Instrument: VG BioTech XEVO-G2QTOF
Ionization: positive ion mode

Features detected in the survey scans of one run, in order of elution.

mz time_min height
121.067 8.09 1.3e2
225.164 8.09 1.2e2
142.991 8.09 1.3e2
502.318 8.10 1.4e2
151.034 8.10 1.8e2
129.125 8.10 1.7e2
279.234 8.10 1.3e2
488.303 8.11 2.3e2
432.235 8.11 1.7e2
158.960 8.12 3.4e2
129.128 8.12 2.5e2
435.263 8.12 2.1e2
131.533 8.12 1.9e2
265.623 8.12 1.5e2
195.993 8.12 1.3e2
142.123 8.12 2.7e2
469.261 8.12 1.9e2
140.996 8.12 1.8e2
431.218 8.13 6.6e2
472.301 8.13 5.6e2
419.265 8.13 4.4e2
139.983 8.13 2.1e2
141.985 8.13 1.9e2
190.958 8.13 1.3e2
269.189 8.14 4.5e2
158.004 8.14 2.7e2
282.598 8.14 1.4e2
401.249 8.15 3.1e2
90.509 8.15 3.0e2
927.574 8.15 1.5e2
469.243 8.15 1.2e2
500.342 8.15 5.8e2
453.254 8.15 4.0e2
177.051 8.15 1.8e2
498.341 8.15 1.4e2
435.252 8.18 6.6e2
491.220 8.18 5.7e2
493.247 8.18 2.8e2
111.520 8.18 2.7e2
419.248 8.18 2.5e2
470.301 8.18 2.4e2
153.128 8.18 1.3e2
453.265 8.19 7.8e2
283.170 8.19 6.9e2
439.283 8.19 3.6e2
110.020 8.19 2.1e2
417.243 8.19 2.0e2
514.324 8.19 7.7e2
507.209 8.19 4.5e2
514.300 8.19 3.8e2
169.083 8.19 3.1e2
454.259 8.19 1.9e2
512.303 8.19 1.4e2
279.228 8.19 1.3e2
433.239 8.20 3.7e2
407.225 8.20 2.4e2
450.226 8.20 2.3e2
285.181 8.20 1.7e2
438.277 8.20 1.6e2
251.202 8.20 1.5e2
265.158 8.20 4.5e2
267.177 8.20 4.2e2
266.160 8.20 3.0e2
488.295 8.20 1.3e2
233.189 8.21 8.9e2
504.322 8.21 2.2e2
469.291 8.21 2.1e2
525.247 8.21 7.4e2
498.319 8.21 4.7e2
215.181 8.21 3.5e2
470.279 8.21 3.2e2
500.329 8.21 1.3e2
307.226 8.22 3.5e2
184.991 8.22 2.7e2
499.329 8.22 1.7e2
234.193 8.23 1.7e2
279.234 8.23 1.7e2
158.008 8.23 1.7e2
284.172 8.23 1.2e2
415.208 8.23 2.3e2
295.200 8.24 1.3e2
141.983 8.24 1.8e2
460.265 8.24 1.6e2
213.184 8.24 1.3e2
269.190 8.25 5.8e2
514.311 8.25 3.8e2
188.958 8.25 1.6e2
182.962 8.25 1.4e2
184.982 8.25 3.0e2
471.280 8.25 2.6e2
511.238 8.25 2.6e2
112.518 8.25 2.0e2
295.227 8.25 1.7e2
94.045 8.25 1.4e2
490.325 8.25 2.6e2
483.240 8.26 4.1e2
186.955 8.26 1.4e2
493.232 8.26 1.5e2
499.318 8.26 1.2e2
113.016 8.27 3.0e2
